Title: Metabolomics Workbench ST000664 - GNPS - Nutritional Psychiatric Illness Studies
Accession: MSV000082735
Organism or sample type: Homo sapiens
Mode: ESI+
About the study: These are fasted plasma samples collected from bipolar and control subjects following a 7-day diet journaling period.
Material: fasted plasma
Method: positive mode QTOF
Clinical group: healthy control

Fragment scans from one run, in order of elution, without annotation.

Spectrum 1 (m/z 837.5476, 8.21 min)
(217.0176,4)
(643.5241,14)
(654.6120,47)
(778.6033,100)
(837.5499,3)

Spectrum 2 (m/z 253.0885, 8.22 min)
(59.0639,47)
(88.9382,4)
(114.9535,3)
(116.9689,78)
(134.9797,7)
(152.9892,3)
(195.0371,100)
(253.0900,10)

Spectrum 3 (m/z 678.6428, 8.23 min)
(59.0633,11)
(262.2512,2)
(263.2390,1)
(264.2631,1)
(280.2582,1)
(311.2596,1)
(333.2730,1)
(381.3716,1)
(563.5445,1)
(579.5754,1)
(579.6190,1)
(580.5237,7)
(580.5439,4)
(584.5688,1)
(602.5904,2)
(643.5114,1)
(660.5751,1)
(661.5185,1)
(678.6450,100)

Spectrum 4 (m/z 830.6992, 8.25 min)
(184.0730,10)
(185.0756,2)
(264.2657,2)
(265.2679,1)
(282.2777,1)
(300.2898,1)
(620.6187,1)
(631.6208,1)
(632.6255,7)
(649.6340,2)
(650.6362,22)
(668.6461,44)
(772.5952,4)
(778.5943,2)
(787.5786,1)
(812.6805,19)
(821.7126,1)
(822.7062,1)
(823.6685,4)
(824.6305,1)
(830.6903,100)

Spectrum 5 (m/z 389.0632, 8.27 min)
(116.9686,29)
(134.9790,4)
(152.9888,2)
(195.0359,100)
(371.0526,21)
(389.0645,7)

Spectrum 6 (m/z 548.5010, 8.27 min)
(107.0496,20)
(149.0600,49)
(163.1115,8)
(167.0696,23)
(205.1198,4)
(219.1748,5)
(419.3505,88)
(475.4130,100)
(531.4723,13)
(548.4962,71)

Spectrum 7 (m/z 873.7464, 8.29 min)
(184.0738,18)
(815.6926,100)
(873.7454,14)

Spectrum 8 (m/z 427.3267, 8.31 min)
(86.1001,1)
(118.9209,3)
(136.9320,1)
(162.9458,18)
(180.9575,4)
(184.0768,2)
(185.0742,1)
(222.0168,3)
(232.9877,4)
(233.0004,2)
(240.0341,1)
(258.0424,1)
(264.2679,12)
(266.2857,1)
(295.2041,4)
(308.2135,3)
(322.2058,2)
(322.2339,1)
(324.3274,2)
(324.9084,1)
(344.9903,2)
(376.3994,5)
(406.3264,1)
(406.3363,1)
(412.3139,1)
(418.3219,28)
(418.8235,2)
(427.3288,100)

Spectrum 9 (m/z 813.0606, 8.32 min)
(104.1139,2)
(125.0023,6)
(184.0741,100)
(264.2679,11)
(278.2783,6)
(602.6373,3)
(614.5988,3)
(614.6273,9)
(616.6156,5)
(627.5452,2)
(628.5497,2)
(632.6237,36)
(632.6512,13)
(650.6332,6)
(778.5958,7)
(786.5924,8)
(787.6409,4)
(787.6526,4)
(788.6114,4)
(788.6613,5)
(794.6812,74)
(795.6622,11)
(809.6352,7)
(809.6828,3)
(810.5748,5)
(810.6396,9)
(811.1143,3)

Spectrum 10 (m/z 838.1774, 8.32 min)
(654.6116,66)
(655.6141,45)
(778.6006,100)
(779.6042,89)
(835.9857,3)
(838.1743,18)

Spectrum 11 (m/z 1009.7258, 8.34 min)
(184.0729,13)
(815.6932,100)
(1009.7176,23)

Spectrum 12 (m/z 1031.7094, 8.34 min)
(654.6160,3)
(778.6013,11)
(837.6744,100)
(1014.7735,3)
(1031.6989,18)

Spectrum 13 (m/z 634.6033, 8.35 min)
(250.2527,24)
(262.2534,12)
(264.2674,5)
(268.2616,4)
(280.2660,2)
(598.5889,8)
(616.5976,100)
(634.6116,21)

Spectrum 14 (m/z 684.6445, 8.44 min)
(280.2625,3)
(281.2421,1)
(298.2735,1)
(316.2849,2)
(334.2957,2)
(341.0189,1)
(368.3855,2)
(392.3850,1)
(411.2992,1)
(422.3964,2)
(630.6027,2)
(648.6237,25)
(666.6342,33)
(684.6372,100)

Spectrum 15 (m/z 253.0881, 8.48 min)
(59.0636,45)
(88.9379,3)
(114.9530,3)
(116.9688,79)
(134.9785,7)
(152.9898,3)
(195.0360,100)
(253.0866,12)

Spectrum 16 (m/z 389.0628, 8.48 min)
(116.9689,29)
(134.9783,4)
(195.0360,100)
(371.0524,21)
(389.0627,8)

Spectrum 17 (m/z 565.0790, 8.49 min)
(116.9684,4)
(195.0360,29)
(268.9496,3)
(310.9966,5)
(329.0069,12)
(353.0456,3)
(371.0530,100)
(565.0792,10)

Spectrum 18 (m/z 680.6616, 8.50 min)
(59.0635,18)
(264.2674,2)
(282.2732,1)
(439.2018,1)
(495.2661,3)
(551.3255,4)
(604.5956,6)
(607.3875,5)
(621.0373,2)
(622.6091,1)
(662.6228,1)
(662.6472,1)
(663.4479,13)
(678.4844,1)
(680.6598,100)

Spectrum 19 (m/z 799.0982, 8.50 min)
(217.0170,62)
(393.0293,3)
(409.7449,2)
(411.0435,100)
(587.0472,9)
(605.0706,28)
(781.0795,3)
(799.0917,17)

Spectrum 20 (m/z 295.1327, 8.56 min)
(116.9680,54)
(117.9719,2)
(134.9788,6)
(152.9884,3)
(195.0351,89)
(196.0391,7)
(237.0819,100)
(295.1343,5)

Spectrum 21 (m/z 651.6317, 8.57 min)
(195.0404,3)
(264.2693,9)
(265.2697,25)
(266.2772,16)
(267.2847,4)
(283.2761,6)
(284.2867,4)
(590.0184,3)
(603.6199,3)
(615.6377,5)
(631.6421,6)
(633.6185,100)
(634.6699,2)
(645.5461,2)
(645.6079,8)
(651.6349,39)

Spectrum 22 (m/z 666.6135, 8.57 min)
(293.2868,2)
(339.2882,38)
(367.3199,41)
(369.3460,3)
(631.5618,100)
(648.6055,4)
(648.6296,6)
(649.5473,3)
(649.5743,4)
(666.6038,64)

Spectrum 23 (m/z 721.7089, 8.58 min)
(59.0639,5)
(224.2346,2)
(236.2356,20)
(250.2455,2)
(264.2679,10)
(282.2805,3)
(370.3636,4)
(433.3551,2)
(451.2167,8)
(580.5199,5)
(580.5483,9)
(586.6044,8)
(604.6014,100)
(622.6074,37)
(661.5083,4)
(721.7072,16)

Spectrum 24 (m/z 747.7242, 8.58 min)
(184.0709,3)
(262.2577,4)
(264.2654,18)
(282.2746,7)
(369.3415,3)
(431.3339,6)
(612.5894,6)
(612.6163,6)
(630.6154,100)
(648.6206,23)
(648.6715,3)
(712.5396,4)
(747.7295,24)

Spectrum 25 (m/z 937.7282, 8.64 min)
(59.0634,3)
(599.4280,1)
(617.4744,1)
(654.6320,1)
(670.6248,1)
(743.5519,1)
(743.5784,1)
(793.6149,1)
(817.5504,1)
(834.0894,1)
(852.6429,1)
(852.6644,1)
(852.6909,2)
(852.7158,3)
(874.5394,1)
(875.4703,1)
(875.5079,1)
(875.5685,1)
(877.4875,1)
(877.5239,2)
(877.5815,1)
(877.6755,4)
(879.6855,6)
(879.7286,3)
(937.7297,100)

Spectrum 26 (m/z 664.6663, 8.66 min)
(59.0629,13)
(266.2893,1)
(267.2901,1)
(278.2829,5)
(278.3065,1)
(279.2856,5)
(280.2871,2)
(297.3014,2)
(298.2978,1)
(339.2875,1)
(365.3055,1)
(369.3479,1)
(439.1954,1)
(496.2669,2)
(552.3298,1)
(606.6204,2)
(608.3707,1)
(608.4061,2)
(616.6233,1)
(628.6218,4)
(629.5322,3)
(629.5638,3)
(644.6112,1)
(646.6309,29)
(647.5463,3)
(647.6554,1)
(647.6837,1)
(664.6602,100)

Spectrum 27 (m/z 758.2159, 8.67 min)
(147.0649,2)
(184.0731,8)
(207.0320,2)
(221.0837,3)
(225.0450,1)
(267.0015,1)
(281.0485,18)
(299.0645,1)
(326.9664,1)
(341.0164,9)
(355.0688,5)
(369.1217,1)
(415.0383,5)
(429.0837,7)
(474.9983,1)
(503.1043,13)
(741.1833,1)
(741.5262,1)
(758.2142,100)

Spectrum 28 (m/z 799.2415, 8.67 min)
(59.0628,3)
(184.0734,3)
(217.0178,59)
(393.0338,4)
(411.0447,100)
(587.0522,8)
(605.0718,32)
(781.0612,3)
(799.2462,35)

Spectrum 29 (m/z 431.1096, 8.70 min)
(116.9680,17)
(134.9792,3)
(195.0355,61)
(237.0832,100)
(431.1097,9)

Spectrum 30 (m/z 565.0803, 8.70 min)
(116.9671,3)
(195.0345,27)
(268.9507,4)
(310.9983,4)
(329.0076,12)
(353.0424,3)
(371.0530,100)
(565.0800,11)

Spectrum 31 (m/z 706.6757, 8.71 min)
(59.0636,11)
(184.0701,1)
(235.2099,2)
(262.2518,1)
(333.2683,3)
(333.2878,1)
(339.2907,2)
(367.3262,1)
(385.3452,18)
(407.3305,1)
(547.4883,1)
(584.2145,1)
(591.5580,1)
(601.5038,2)
(607.6122,1)
(607.6394,1)
(629.0091,1)
(630.5978,2)
(630.6235,1)
(646.6139,2)
(647.5317,3)
(648.6294,3)
(671.5511,4)
(671.5769,2)
(671.5967,2)
(689.5724,6)
(704.4741,2)
(706.6768,100)

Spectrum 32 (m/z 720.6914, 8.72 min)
(59.0636,12)
(100.1151,1)
(184.0701,3)
(184.0799,1)
(264.2646,3)
(369.3473,1)
(579.5273,29)
(605.5417,3)
(626.6133,1)
(633.6463,7)
(644.6183,1)
(644.6505,5)
(660.3418,1)
(720.6910,100)

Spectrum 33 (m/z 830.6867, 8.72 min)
(116.9681,1)
(184.0727,16)
(185.0764,1)
(195.0357,23)
(618.6030,1)
(618.6248,1)
(618.9953,1)
(770.5835,1)
(813.6594,1)
(828.0286,1)
(830.6941,100)

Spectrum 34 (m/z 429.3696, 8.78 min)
(116.9675,11)
(134.9794,2)
(157.0005,3)
(163.1151,6)
(165.0910,25)
(175.1103,5)
(177.0890,2)
(191.1050,3)
(193.0210,5)
(193.0536,4)
(195.0358,35)
(205.1236,3)
(233.1617,3)
(235.0657,11)
(237.0894,3)
(268.2785,2)
(310.9973,11)
(321.2192,2)
(328.9991,11)
(353.0526,5)
(369.1431,4)
(369.2909,4)
(369.8701,2)
(371.0515,62)
(383.3301,23)
(383.3724,2)
(401.3253,5)
(429.3676,100)

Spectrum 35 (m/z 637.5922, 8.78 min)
(250.2522,8)
(251.2561,5)
(252.2710,2)
(264.2679,22)
(265.2714,17)
(282.2784,3)
(283.2833,3)
(589.6148,3)
(601.6069,12)
(619.6175,100)

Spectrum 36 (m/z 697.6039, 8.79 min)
(59.0627,28)
(136.1238,2)
(147.1228,4)
(159.1155,3)
(161.1389,5)
(175.1481,4)
(206.2066,3)
(243.2055,3)
(250.2544,9)
(260.2442,4)
(288.2716,6)
(293.2119,15)
(293.2317,2)
(311.2167,6)
(312.2101,3)
(369.3533,77)
(370.3522,100)
(580.5129,6)
(580.5363,4)
(580.5698,7)
(582.5400,51)
(679.6731,5)
(680.5570,25)

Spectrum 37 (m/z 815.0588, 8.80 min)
(184.0735,63)
(185.0751,10)
(195.0399,2)
(324.9123,3)
(342.9159,2)
(427.0081,60)
(445.0161,3)
(445.0328,6)
(531.4248,3)
(560.9782,4)
(603.0276,100)
(621.0364,73)
(621.4681,3)
(796.6578,3)
(796.6909,5)
(797.0074,3)
(797.0513,53)
(797.1110,4)
(797.6998,7)
(815.0582,33)

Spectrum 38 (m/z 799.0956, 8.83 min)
(217.0176,55)
(393.0359,3)
(411.0446,100)
(587.0544,9)
(605.0714,29)
(781.0768,4)
(799.0956,18)

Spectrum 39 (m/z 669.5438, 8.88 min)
(59.0632,10)
(195.0350,2)
(282.2777,2)
(283.2532,1)
(283.2796,1)
(313.2672,1)
(318.2985,1)
(367.3155,2)
(368.3064,1)
(369.3406,3)
(370.3438,2)
(395.3412,2)
(395.3545,1)
(396.3398,1)
(424.4009,1)
(475.2885,1)
(531.3766,1)
(546.9504,1)
(609.3438,2)
(609.4622,1)
(633.6349,3)
(634.5824,16)
(651.3911,1)
(651.6423,22)
(652.5551,1)
(652.5891,2)
(652.6301,1)
(669.5497,100)

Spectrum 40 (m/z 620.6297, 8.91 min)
(254.2858,1)
(266.2835,20)
(284.2934,3)
(354.3710,9)
(426.9980,1)
(427.0199,2)
(525.2153,2)
(525.2456,1)
(537.2583,1)
(567.3348,1)
(600.6928,1)
(602.6176,24)
(603.0183,1)
(603.0646,1)
(603.3959,1)
(603.5700,1)
(618.6586,1)
(620.6293,100)

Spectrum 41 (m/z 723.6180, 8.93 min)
(59.0627,13)
(264.2700,4)
(323.2242,14)
(369.3451,2)
(453.2081,2)
(551.3385,5)
(579.3603,3)
(580.3677,8)
(608.5645,8)
(608.5916,4)
(632.6281,8)
(650.6422,3)
(663.4391,5)
(663.5205,20)
(705.4866,3)
(706.4949,82)
(723.6120,100)

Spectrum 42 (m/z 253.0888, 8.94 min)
(59.0635,39)
(88.9385,3)
(114.9525,3)
(116.9686,73)
(134.9775,7)
(152.9904,3)
(195.0365,100)
(253.0898,10)

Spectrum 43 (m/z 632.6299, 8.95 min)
(252.2677,7)
(264.2675,57)
(282.2774,11)
(368.3863,2)
(602.6165,3)
(614.6169,14)
(632.6264,100)

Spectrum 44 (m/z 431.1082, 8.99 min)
(116.9683,20)
(134.9775,3)
(195.0356,69)
(237.0829,100)

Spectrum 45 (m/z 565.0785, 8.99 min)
(116.9694,3)
(195.0366,26)
(268.9501,4)
(294.9982,2)
(310.9977,5)
(329.0063,11)
(353.0448,4)
(371.0529,100)
(565.0856,9)

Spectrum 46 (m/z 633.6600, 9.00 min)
(252.2701,10)
(253.2729,8)
(264.2673,100)
(265.2705,81)
(282.2779,15)
(283.2810,11)
(369.3968,3)
(603.6216,8)
(615.6220,28)
(631.5992,7)

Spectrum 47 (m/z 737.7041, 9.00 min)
(178.9982,3)
(264.2662,24)
(282.2802,4)
(579.5291,5)
(602.6158,3)
(614.6123,5)
(614.6506,3)
(620.6468,3)
(632.6237,100)
(650.6382,31)
(702.5548,3)
(702.5701,2)
(720.5098,3)

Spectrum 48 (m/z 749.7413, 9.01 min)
(264.2670,24)
(282.2780,3)
(432.3489,2)
(433.3497,3)
(614.6167,10)
(632.6280,100)
(650.6371,33)
(749.7418,21)

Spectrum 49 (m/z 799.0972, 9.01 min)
(217.0179,56)
(393.0338,3)
(411.0444,100)
(587.0533,8)
(605.0703,33)
(799.0933,19)

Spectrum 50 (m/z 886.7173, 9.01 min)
(116.9674,3)
(184.0740,2)
(195.0367,15)
(237.0818,71)
(253.0890,18)
(310.2977,2)
(565.2246,2)
(589.4717,7)
(589.4963,2)
(591.4786,3)
(599.4750,3)
(599.5031,8)
(672.6263,2)
(706.6705,2)
(706.6978,2)
(706.7254,6)
(724.6749,4)
(724.7152,28)
(826.6022,5)
(826.6448,2)
(839.4802,2)
(851.7017,10)
(851.7443,4)
(868.7099,7)
(869.6732,2)
(869.6918,2)
(869.7293,5)
(886.7278,100)

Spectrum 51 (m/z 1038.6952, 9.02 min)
(116.9677,3)
(195.0360,48)
(282.2765,4)
(283.2700,3)
(310.3077,5)
(329.0014,2)
(371.0507,78)
(389.0637,100)
(614.5425,4)
(641.6093,2)
(672.6226,2)
(699.4883,2)
(844.6774,9)
(844.7131,4)
(868.7203,2)
(976.5886,3)
(978.5188,3)
(985.7513,14)
(1021.7828,4)
(1021.8334,17)
